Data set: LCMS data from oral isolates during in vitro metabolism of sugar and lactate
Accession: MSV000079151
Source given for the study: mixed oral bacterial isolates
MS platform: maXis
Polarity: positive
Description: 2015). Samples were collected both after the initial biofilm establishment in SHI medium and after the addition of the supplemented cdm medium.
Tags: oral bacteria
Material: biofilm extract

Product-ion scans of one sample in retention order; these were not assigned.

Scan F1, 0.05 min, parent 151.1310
95.077/4.3, 106.072/7.8, 107.072/6.4, 110.004/3.6,
118.064/6.1, 120.081/11.1, 128.016/7.6, 129.020/7.2,
130.962/5.8, 131.980/6.2, 132.006/16.3, 134.095/26.5,
135.103/100.0, 135.131/4.9, 136.107/14.0, 147.985/4.2,
149.113/6.5, 151.131/40.8

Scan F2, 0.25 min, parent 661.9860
254.923/4.8, 264.937/5.1, 284.874/5.7, 328.842/5.1,
371.961/5.6, 374.033/3.6, 385.892/4.1, 390.208/3.3,
419.011/3.3, 461.820/4.5, 493.901/5.2, 516.177/2.4,
544.006/3.7, 566.828/6.0, 582.022/3.9, 602.023/5.4,
604.007/5.6, 612.853/5.4, 613.922/3.4, 615.393/3.5,
622.024/3.5, 641.009/5.7, 641.509/3.2, 641.978/6.1,
647.314/3.4, 650.914/3.1, 651.016/9.9, 654.794/2.8,
657.113/2.7, 659.253/4.6, 659.748/3.6, 659.980/100.0,
660.132/3.2, 660.295/5.3, 660.453/3.8, 661.980/20.2

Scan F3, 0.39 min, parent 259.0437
100.931/15.7, 102.945/19.0, 103.072/13.8, 115.963/25.5,
116.963/17.3, 117.961/16.3, 125.966/14.6, 133.930/15.7,
141.013/18.2, 143.995/16.5, 145.053/16.5, 149.025/14.9,
152.982/17.6, 156.961/17.9, 156.981/14.6, 160.020/14.4,
169.890/15.4, 171.946/24.4, 173.004/14.9, 173.154/14.1,
173.990/15.7, 177.006/15.4, 181.153/16.5, 197.053/16.0,
200.946/30.3, 204.008/19.8, 214.985/14.4, 217.948/27.1,
218.964/21.7, 219.962/14.9, 229.029/24.9, 230.037/16.8,
238.981/16.8, 243.046/16.5, 257.130/17.6, 259.041/100.0

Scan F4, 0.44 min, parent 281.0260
101.027/8.5, 109.104/6.3, 114.966/5.3, 115.009/5.8,
117.058/8.3, 123.057/5.6, 133.008/6.5, 135.002/15.5,
137.029/4.9, 142.958/5.3, 155.977/4.9, 160.966/8.6,
162.997/100.0, 163.027/6.3, 163.070/6.6, 163.203/5.2,
164.002/5.9, 165.046/9.4, 178.997/5.6, 181.010/26.3,
181.083/4.9, 183.014/6.2, 195.002/9.7, 199.019/5.4,
200.056/5.0, 201.045/5.6, 217.008/5.5, 235.012/5.6,
241.161/5.0, 245.001/23.4, 246.003/5.3, 261.015/5.3,
261.189/5.8, 263.014/28.9, 279.038/6.5, 279.091/6.7

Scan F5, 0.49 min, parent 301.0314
92.001/13.6, 101.021/15.6, 110.010/11.6, 117.958/22.4,
124.996/12.0, 127.020/13.0, 136.020/10.8, 138.970/10.6,
140.023/12.0, 147.011/12.8, 152.952/11.4, 155.010/11.4,
161.132/12.0, 162.015/12.4, 164.995/29.2, 167.005/10.2,
170.979/10.6, 173.010/13.8, 174.990/13.0, 181.006/18.0,
183.002/100.0, 184.978/19.0, 200.963/13.0, 213.022/10.0,
237.939/10.0, 242.030/16.4, 250.031/10.8, 259.035/10.8,
264.092/17.2, 265.202/12.6, 275.011/15.8, 277.038/11.2,
281.019/11.4, 283.257/10.2, 293.023/12.4, 299.170/11.0

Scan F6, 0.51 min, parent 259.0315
110.982/4.6, 113.070/4.6, 118.939/4.8, 122.955/4.9,
138.965/7.1, 140.948/5.2, 141.015/100.0, 142.019/5.4,
145.989/5.4, 147.011/9.4, 156.959/5.6, 160.948/5.4,
161.962/6.3, 169.947/5.3, 171.943/8.6, 174.989/5.4,
187.113/4.8, 189.958/6.2, 193.006/4.8, 196.017/4.8,
197.027/4.7, 199.942/4.7, 200.947/10.2, 203.037/4.7,
212.979/8.0, 213.028/5.6, 215.040/4.9, 216.010/5.0,
217.947/11.0, 218.957/11.4, 225.107/5.6, 225.182/6.3,
233.125/5.7, 235.969/5.2, 237.988/5.4, 241.014/7.6

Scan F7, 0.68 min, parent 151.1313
106.068/2.7, 108.084/3.3, 109.145/3.1, 110.975/4.1,
115.051/3.0, 120.081/6.0, 125.072/3.5, 128.972/2.0,
129.015/3.4, 132.004/4.8, 134.097/20.7, 135.104/100.0,
136.107/10.3, 138.099/3.0, 149.118/6.4, 151.130/13.0

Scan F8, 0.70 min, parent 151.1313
91.053/7.4, 94.066/9.2, 107.072/6.8, 110.006/4.6,
116.925/5.1, 120.082/30.8, 122.012/7.2, 122.077/7.4,
122.098/8.9, 131.999/6.3, 133.930/7.8, 134.097/47.4,
134.939/7.2, 135.103/100.0, 136.108/30.8, 148.113/6.1,
151.132/24.3

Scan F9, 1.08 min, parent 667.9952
127.989/14.1, 227.923/9.8, 309.127/13.4, 338.966/9.8,
367.030/11.5, 371.850/13.6, 393.960/7.4, 413.978/15.1,
415.965/9.3, 442.042/9.8, 447.835/7.7, 475.989/8.4,
478.011/12.9, 507.057/13.4, 518.889/7.9, 519.986/12.9,
536.332/13.2, 538.745/16.3, 540.019/23.4, 540.993/7.4,
558.011/11.7, 558.044/10.8, 559.022/8.4, 577.056/7.7,
618.645/7.9, 622.024/100.0, 622.092/9.3, 623.032/21.3,
623.580/9.6, 623.804/9.1, 624.031/9.6, 630.232/8.9,
639.942/7.7, 640.980/11.7, 641.998/10.3, 666.045/8.4

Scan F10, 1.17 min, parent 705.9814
274.932/8.1, 318.999/12.3, 384.825/12.9, 442.009/12.5,
452.772/6.8, 455.984/11.0, 476.963/8.1, 490.871/8.1,
539.993/7.2, 552.192/8.3, 558.030/12.5, 565.947/8.6,
582.014/6.8, 599.383/9.2, 602.030/8.1, 603.019/16.9,
604.026/10.5, 622.017/10.1, 624.112/6.6, 627.871/5.7,
639.932/6.1, 644.009/100.0, 644.315/10.3, 645.001/14.7,
645.042/5.5, 645.952/7.0, 649.787/8.6, 649.990/11.0,
654.936/13.4, 663.921/7.5, 685.956/7.9, 687.056/11.6,
705.978/24.8

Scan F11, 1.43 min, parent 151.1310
106.062/11.7, 115.060/10.4, 118.064/27.9, 120.081/9.2,
122.021/10.8, 122.096/9.0, 123.011/8.1, 128.986/10.4,
132.003/8.8, 133.089/10.4, 134.095/61.2, 135.104/100.0,
136.106/9.6, 136.857/5.6, 137.107/9.8, 138.094/9.8,
139.983/13.5, 148.113/6.9, 151.129/54.6

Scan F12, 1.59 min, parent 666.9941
173.073/12.1, 248.912/8.6, 256.970/10.3, 291.937/8.6,
307.925/11.8, 311.986/10.1, 328.946/9.4, 332.276/9.4,
338.098/12.9, 341.021/14.0, 352.950/9.4, 392.886/9.2,
419.854/15.1, 445.505/10.3, 457.975/9.4, 470.811/9.6,
471.256/16.0, 483.019/16.7, 502.880/11.6, 520.000/9.2,
540.007/12.1, 541.021/8.1, 549.885/9.4, 557.988/11.0,
560.039/12.1, 582.015/9.0, 618.324/13.4, 622.022/100.0,
622.473/13.6, 623.019/13.6, 623.031/10.1, 624.021/12.3,
626.125/14.9, 627.298/9.9, 630.193/9.4, 658.001/9.6

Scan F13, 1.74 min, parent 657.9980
233.001/74.6, 276.915/79.7, 301.889/64.4, 366.135/93.2,
374.811/66.1, 452.849/100.0, 471.027/91.5, 509.067/91.5,
563.615/78.0, 567.785/78.0, 573.848/67.8, 577.438/67.8,
577.874/84.7, 595.006/81.4, 602.023/59.3, 627.458/61.0,
640.997/93.2, 650.011/67.8

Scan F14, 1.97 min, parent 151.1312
92.049/14.3, 120.084/12.6, 122.098/13.4, 132.000/14.5,
133.006/10.4, 134.096/58.4, 135.103/100.0, 136.107/20.7,
148.118/9.7, 149.132/5.5, 151.129/27.3

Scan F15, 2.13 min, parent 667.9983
217.073/9.8, 236.909/11.2, 244.972/8.4, 259.930/5.5,
393.963/8.2, 415.965/7.5, 428.429/8.6, 440.834/7.1,
477.996/7.9, 484.932/5.9, 490.902/7.5, 514.004/8.2,
518.943/7.9, 519.991/9.1, 539.855/6.4, 540.004/8.4,
551.767/5.9, 558.026/6.2, 566.454/7.7, 577.008/4.5,
579.463/9.1, 597.480/4.6, 597.981/4.8, 600.451/7.5,
602.018/5.7, 620.840/7.0, 622.031/100.0, 622.120/6.2,
623.031/24.5, 624.011/9.6, 633.615/5.4, 648.956/8.2

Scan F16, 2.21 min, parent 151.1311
107.083/7.8, 118.965/6.9, 120.079/5.4, 122.019/5.4,
132.007/4.9, 134.097/42.3, 135.104/100.0, 136.103/8.5,
137.109/4.3, 138.160/3.1, 147.083/7.8, 149.013/8.2,
151.132/37.8

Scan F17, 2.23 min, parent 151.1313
91.053/12.5, 110.973/10.2, 120.080/5.4, 120.116/12.4,
121.084/6.8, 128.020/8.1, 132.001/5.1, 132.078/7.1,
134.096/25.6, 135.104/100.0, 135.126/6.3, 136.107/18.5,
137.107/4.3, 149.118/9.2, 151.131/32.7

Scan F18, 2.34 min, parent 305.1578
113.062/9.7, 148.118/12.2, 176.993/12.8, 181.129/13.7,
187.151/14.6, 194.866/10.8, 198.090/13.3, 201.040/10.6,
202.929/9.9, 214.923/10.1, 217.035/11.3, 225.158/12.6,
226.893/10.8, 227.181/14.4, 239.880/7.0, 241.922/6.1,
244.915/14.0, 260.007/10.6, 262.929/13.7, 267.102/9.0,
267.206/7.2, 269.099/13.1, 271.091/6.1, 286.219/10.6,
288.033/9.9, 289.227/7.2, 292.196/11.5, 303.142/19.8,
303.187/9.7, 305.158/100.0

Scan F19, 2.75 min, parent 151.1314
61.945/10.1, 106.066/6.3, 107.081/7.6, 115.026/8.3,
119.078/5.4, 119.959/8.1, 120.080/6.5, 120.962/5.4,
128.018/6.0, 132.009/9.1, 134.096/66.0, 135.104/100.0,
136.108/11.5, 149.006/4.9, 151.130/31.7

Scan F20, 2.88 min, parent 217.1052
88.929/14.0, 120.078/13.5, 128.988/9.8, 146.098/12.6,
146.996/11.4, 152.989/11.0, 163.961/11.7, 169.092/9.1,
174.082/13.5, 174.991/15.1, 188.135/9.1, 188.911/11.4,
190.040/12.6, 191.117/11.7, 192.948/6.3, 192.995/7.2,
207.018/10.7, 212.895/7.9, 215.122/11.0, 217.104/100.0

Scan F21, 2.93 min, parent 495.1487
131.010/7.4, 149.013/11.3, 151.039/5.4, 161.046/7.0,
162.916/7.4, 182.949/9.8, 221.065/5.4, 243.122/6.4,
260.087/7.0, 288.963/7.8, 295.040/6.4, 301.098/6.2,
307.946/12.6, 309.128/7.3, 311.859/5.7, 325.132/7.1,
326.939/8.1, 327.220/9.1, 337.078/7.0, 375.200/51.2,
376.204/26.4, 377.200/7.0, 389.866/8.7, 391.188/5.9,
404.497/7.0, 407.963/6.2, 408.880/4.7, 413.185/6.0,
415.182/6.8, 419.047/10.1, 421.258/6.4, 423.000/5.7,
435.988/10.2, 460.991/7.0, 473.081/5.6, 495.147/100.0

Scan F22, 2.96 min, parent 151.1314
90.975/6.7, 94.061/9.5, 98.073/10.3, 103.046/6.2,
106.064/8.0, 107.079/7.6, 112.990/9.6, 120.081/16.0,
129.020/10.3, 132.005/9.7, 133.946/3.9, 134.097/48.7,
134.943/7.4, 135.104/100.0, 136.108/15.4, 149.113/5.8,
151.129/39.7

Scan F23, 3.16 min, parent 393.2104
120.979/7.3, 147.003/5.8, 172.968/6.3, 183.070/5.8,
211.969/4.6, 220.018/4.6, 229.934/5.5, 234.005/5.0,
245.938/5.9, 246.866/5.3, 249.060/4.8, 259.093/4.8,
273.215/5.1, 280.861/5.9, 303.114/4.6, 307.803/4.9,
319.995/6.3, 329.079/5.6, 332.073/5.1, 334.936/5.3,
339.003/5.2, 340.015/5.3, 342.029/7.2, 346.960/4.8,
349.005/6.3, 353.171/5.7, 354.811/5.5, 360.003/6.3,
393.207/100.0

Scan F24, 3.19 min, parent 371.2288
121.102/24.8, 133.085/29.8, 150.013/23.1, 172.123/26.0,
177.111/41.2, 180.981/25.2, 200.090/24.4, 217.983/23.5,
220.902/24.4, 221.002/22.3, 229.925/25.6, 231.936/27.7,
234.922/24.0, 247.929/34.0, 265.174/27.7, 290.995/25.2,
304.109/27.3, 310.999/26.0, 311.946/23.5, 319.985/32.8,
327.112/26.5, 330.001/26.5, 330.989/24.4, 331.955/26.0,
334.048/24.4, 338.988/31.5, 341.830/23.1, 349.014/50.0,
351.113/32.3, 351.941/28.1, 359.233/24.4, 371.226/100.0

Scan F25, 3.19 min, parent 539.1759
131.010/3.8, 171.055/4.5, 174.939/3.3, 177.049/4.3,
185.087/5.3, 210.093/3.3, 215.099/4.5, 221.073/3.1,
226.938/5.6, 231.942/3.9, 291.040/4.8, 319.949/4.5,
321.863/4.2, 326.116/5.1, 327.137/3.3, 331.185/3.2,
338.834/4.8, 349.936/3.6, 353.968/4.2, 357.004/3.3,
375.902/4.2, 378.124/3.3, 409.879/4.0, 413.185/4.1,
414.902/3.7, 419.224/12.2, 420.217/3.1, 437.252/4.2,
449.513/5.8, 451.055/3.1, 459.215/3.1, 485.059/3.6,
500.972/3.7, 513.991/4.3, 531.890/3.3, 539.173/100.0

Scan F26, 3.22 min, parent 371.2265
139.090/31.4, 177.112/34.9, 211.909/33.7, 229.914/35.4,
247.921/50.3, 253.993/36.0, 298.056/34.9, 300.131/36.6,
311.111/29.2, 323.229/29.2, 329.239/28.6, 329.987/33.7,
331.101/30.9, 333.874/35.4, 334.940/32.0, 338.998/100.0,
340.190/30.9, 341.226/33.2, 347.999/35.4, 349.002/29.7,
352.864/29.2, 353.133/30.9, 355.949/35.4, 358.016/29.2

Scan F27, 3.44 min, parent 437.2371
107.970/3.6, 176.877/2.9, 195.981/3.6, 197.044/2.6,
245.907/2.8, 245.935/2.5, 261.051/1.9, 281.996/2.5,
284.961/4.3, 288.084/2.1, 295.187/4.6, 311.175/2.5,
315.893/2.6, 343.244/2.1, 371.800/2.8, 374.680/2.1,
379.972/3.5, 398.186/1.9, 412.166/2.6, 415.064/2.8,
419.337/1.9, 435.385/1.5, 437.235/100.0

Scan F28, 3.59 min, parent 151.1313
85.009/11.7, 91.055/7.7, 96.081/12.6, 106.068/10.9,
110.006/7.8, 112.007/10.0, 112.931/4.2, 117.060/11.1,
119.074/7.3, 120.081/19.7, 122.054/8.6, 122.098/11.7,
128.981/7.8, 132.005/25.7, 134.095/34.3, 135.104/100.0,
136.105/24.1, 144.909/6.6, 151.129/21.3

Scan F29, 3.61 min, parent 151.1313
69.048/5.9, 91.055/8.5, 94.066/8.1, 103.055/8.1,
107.072/12.3, 110.010/8.3, 111.006/5.8, 117.101/3.0,
118.068/5.8, 120.083/7.9, 122.094/6.5, 128.020/7.9,
131.001/6.5, 131.998/22.1, 134.096/42.6, 135.104/100.0,
136.106/7.7, 148.116/5.0, 151.128/26.5

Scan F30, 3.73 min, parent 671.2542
270.944/5.6, 283.070/8.9, 357.918/9.6, 360.003/6.1,
367.164/11.3, 384.775/8.1, 396.191/4.6, 408.868/6.9,
424.881/5.7, 433.991/9.1, 439.861/6.1, 483.956/4.5,
496.190/10.8, 496.518/8.9, 516.412/5.7, 531.032/11.5,
535.863/5.4, 544.786/5.9, 545.502/6.9, 551.283/21.5,
551.426/6.9, 554.346/8.1, 561.991/5.7, 569.323/4.9,
569.964/7.5, 570.311/5.4, 571.338/10.2, 574.310/7.3,
580.120/8.9, 602.021/7.8, 622.021/7.0, 623.026/8.8,
623.168/7.7, 624.013/7.5, 667.485/6.4, 671.252/100.0

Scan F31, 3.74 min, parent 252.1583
112.996/13.6, 128.983/9.9, 131.028/9.0, 154.955/13.6,
157.023/12.1, 162.969/14.5, 173.130/13.2, 174.905/7.9,
179.000/9.6, 180.981/7.0, 183.976/8.8, 192.942/12.1,
193.994/11.8, 194.932/13.8, 209.113/10.3, 210.945/11.4,
212.010/11.0, 212.915/14.3, 212.950/5.0, 212.999/6.6,
223.025/11.2, 223.944/8.3, 228.951/13.2, 250.116/14.0,
250.179/11.0, 252.156/100.0

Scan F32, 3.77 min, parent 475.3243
164.959/8.4, 188.911/9.2, 189.042/5.7, 193.994/6.1,
212.903/5.4, 214.909/6.0, 229.105/6.6, 246.038/6.7,
267.111/5.4, 270.004/5.3, 274.952/7.1, 280.127/7.8,
283.068/7.2, 301.080/6.3, 322.778/8.8, 330.019/9.3,
341.234/5.6, 344.008/6.3, 344.141/6.7, 363.227/5.4,
393.972/6.1, 398.075/6.0, 411.084/5.6, 413.040/6.7,
415.462/6.3, 434.991/5.8, 442.105/6.0, 447.016/5.7,
452.550/6.9, 453.048/6.7, 455.190/6.6, 457.988/7.9,
458.099/7.5, 458.307/5.4, 462.056/6.5, 475.322/100.0

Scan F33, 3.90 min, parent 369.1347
141.153/74.3, 162.078/84.3, 169.989/82.8, 185.944/97.1,
218.930/95.7, 220.899/94.3, 230.970/87.1, 247.927/82.8,
251.923/84.3, 260.926/100.0, 271.932/77.1, 282.892/84.3,
288.973/84.3, 326.990/87.1, 330.007/87.1, 330.152/84.3,
331.949/72.9, 335.119/84.3, 339.994/72.9, 353.949/78.6,
360.014/94.3

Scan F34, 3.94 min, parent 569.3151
156.949/2.3, 208.987/3.9, 294.210/3.7, 299.005/3.2,
317.214/4.0, 367.137/2.1, 376.038/2.1, 378.032/1.8,
384.904/4.3, 414.404/4.0, 432.931/3.3, 435.132/3.1,
475.973/2.5, 487.206/2.3, 488.454/3.6, 494.963/5.8,
506.883/2.7, 509.305/4.3, 523.264/4.1, 536.066/2.3,
550.221/3.0, 563.332/4.5, 569.314/100.0

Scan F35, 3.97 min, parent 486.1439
195.149/8.4, 241.050/8.8, 246.932/11.8, 291.024/8.6,
292.118/10.2, 311.003/9.8, 321.207/6.3, 341.139/15.2,
348.103/15.2, 365.020/12.9, 377.072/6.6, 377.192/7.7,
390.850/12.0, 418.986/7.9, 436.186/17.2, 439.023/14.7,
445.367/8.8, 447.545/13.6, 452.371/8.4, 457.975/11.1,
479.958/12.9, 484.122/13.8, 486.142/100.0

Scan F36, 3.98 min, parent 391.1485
149.024/8.4, 223.093/6.9, 268.163/7.8, 274.939/6.6,
282.865/6.6, 292.884/7.8, 296.755/6.5, 324.873/6.7,
339.223/7.7, 340.179/22.7, 340.672/10.6, 344.673/8.5,
348.004/7.4, 349.009/9.6, 351.005/6.3, 355.952/6.3,
357.365/7.5, 358.008/7.4, 360.010/13.6, 373.149/7.8,
379.003/7.8, 388.140/7.7, 389.128/8.6, 389.140/8.0,
391.148/100.0

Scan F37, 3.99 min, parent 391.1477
97.064/7.5, 122.030/9.7, 202.892/7.6, 217.065/9.3,
219.948/7.9, 228.985/10.0, 239.092/8.3, 275.903/6.8,
297.036/7.6, 307.137/6.8, 309.163/10.1, 338.003/7.5,
339.839/7.9, 340.003/9.6, 340.174/26.5, 340.680/7.5,
341.179/8.2, 345.982/10.7, 346.908/7.2, 347.995/8.9,
349.005/23.2, 350.152/7.1, 351.169/7.5, 351.669/7.2,
360.003/7.2, 369.004/11.7, 378.004/8.3, 379.003/8.9,
389.140/9.2, 391.146/100.0

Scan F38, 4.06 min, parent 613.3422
222.832/2.1, 255.989/1.8, 264.934/1.7, 296.947/1.6,
318.864/1.2, 327.883/1.4, 328.943/1.8, 339.223/2.4,
342.147/1.4, 348.162/1.7, 352.928/2.3, 372.903/1.8,
393.115/1.5, 396.968/2.1, 408.900/1.3, 468.965/2.1,
485.003/1.7, 540.003/2.0, 554.913/1.7, 565.602/1.9,
579.981/1.8, 586.127/1.5, 587.974/1.8, 594.755/1.4,
597.048/2.0, 602.023/1.5, 603.386/1.5, 604.061/1.4,
606.382/1.2, 610.387/1.3, 611.292/1.2, 613.339/100.0

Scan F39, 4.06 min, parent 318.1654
108.007/7.9, 135.064/7.6, 138.064/3.8, 181.941/5.5,
182.070/8.7, 186.898/7.6, 196.062/7.9, 214.927/6.8,
238.901/9.1, 243.134/5.5, 253.993/6.2, 257.124/7.8,
262.052/6.3, 263.921/5.6, 264.937/6.7, 267.073/5.0,
267.099/3.9, 275.018/6.7, 294.145/6.3, 295.187/6.3,
315.656/5.9, 316.150/9.0, 318.164/100.0

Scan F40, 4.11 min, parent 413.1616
143.953/9.3, 171.068/6.7, 181.046/10.2, 183.097/8.3,
184.947/7.3, 192.890/8.0, 212.004/15.1, 232.959/9.8,
251.074/7.6, 254.003/11.1, 277.098/8.8, 283.110/7.0,
288.054/9.8, 288.290/9.8, 295.003/7.6, 303.024/6.7,
304.071/7.3, 308.033/7.2, 324.228/8.8, 341.234/6.8,
342.231/8.5, 353.018/7.5, 360.993/8.6, 361.973/8.0,
362.183/10.1, 362.687/10.1, 364.192/7.8, 367.313/10.1,
373.679/7.6, 375.177/7.5, 376.956/8.3, 386.013/9.8,
388.163/7.0, 395.225/7.5, 411.152/8.0, 413.158/100.0
